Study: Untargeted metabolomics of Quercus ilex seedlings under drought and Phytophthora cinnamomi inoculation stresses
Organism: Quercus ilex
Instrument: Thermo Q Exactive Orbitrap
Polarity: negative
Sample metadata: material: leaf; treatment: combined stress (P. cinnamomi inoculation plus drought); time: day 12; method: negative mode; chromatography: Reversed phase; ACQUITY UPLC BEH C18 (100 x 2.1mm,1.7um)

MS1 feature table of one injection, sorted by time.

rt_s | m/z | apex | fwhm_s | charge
295 | 135.0450 | 1.8e6 | 4 | -
295 | 447.0673 | 1.2e6 | 3 | -
295 | 561.1398 | 7.1e5 | 4 | -
295 | 431.1191 | 5.9e5 | 3 | -
295 | 409.1712 | 3.7e5 | 7 | -
296 | 431.1919 | 4.1e6 | 4 | 1
296 | 425.0854 | 4.1e6 | 4 | 1
296 | 441.1012 | 1.8e6 | 3 | -
296 | 407.1093 | 1.5e6 | 3 | -
296 | 583.1844 | 1.1e6 | 5 | 1
296 | 729.1458 | 1.0e6 | 3 | -
296 | 463.0832 | 9.7e5 | 4 | -
296 | 567.1703 | 7.7e5 | 4 | -
296 | 411.1871 | 5.0e5 | 4 | -
296 | 495.1332 | 4.7e5 | 3 | -
296 | 269.1028 | 4.6e5 | 3 | -
296 | 391.1399 | 4.1e5 | 3 | -
297 | 567.2078 | 2.9e6 | 3 | 1
297 | 263.0593 | 2.8e6 | 3 | -
297 | 351.1293 | 2.7e6 | 3 | 1
297 | 189.0767 | 2.4e6 | 3 | -
297 | 449.1064 | 1.8e6 | 3 | -
297 | 241.0716 | 1.7e6 | 3 | -
297 | 543.1926 | 1.6e6 | 4 | -
297 | 499.1798 | 1.1e6 | 3 | -
297 | 619.1794 | 9.6e5 | 4 | 1
297 | 589.1910 | 9.3e5 | 4 | -
297 | 509.1503 | 7.8e5 | 3 | -
297 | 635.1957 | 5.7e5 | 7 | 1
297 | 279.1082 | 5.3e5 | 3 | -
297 | 531.1896 | 4.7e5 | 7 | -
297 | 557.1789 | 4.2e5 | 7 | -
297 | 525.1976 | 3.8e5 | 6 | -
297 | 414.1247 | 3.5e5 | 3 | -
297 | 401.0486 | 3.7e6 | 3 | 1
297 | 571.2028 | 1.5e6 | 3 | 1
297 | 677.0593 | 9.9e5 | 3 | 2
297 | 172.0978 | 8.3e5 | 7 | -
297 | 321.1089 | 6.6e5 | 3 | -
297 | 409.1500 | 4.9e5 | 5 | -
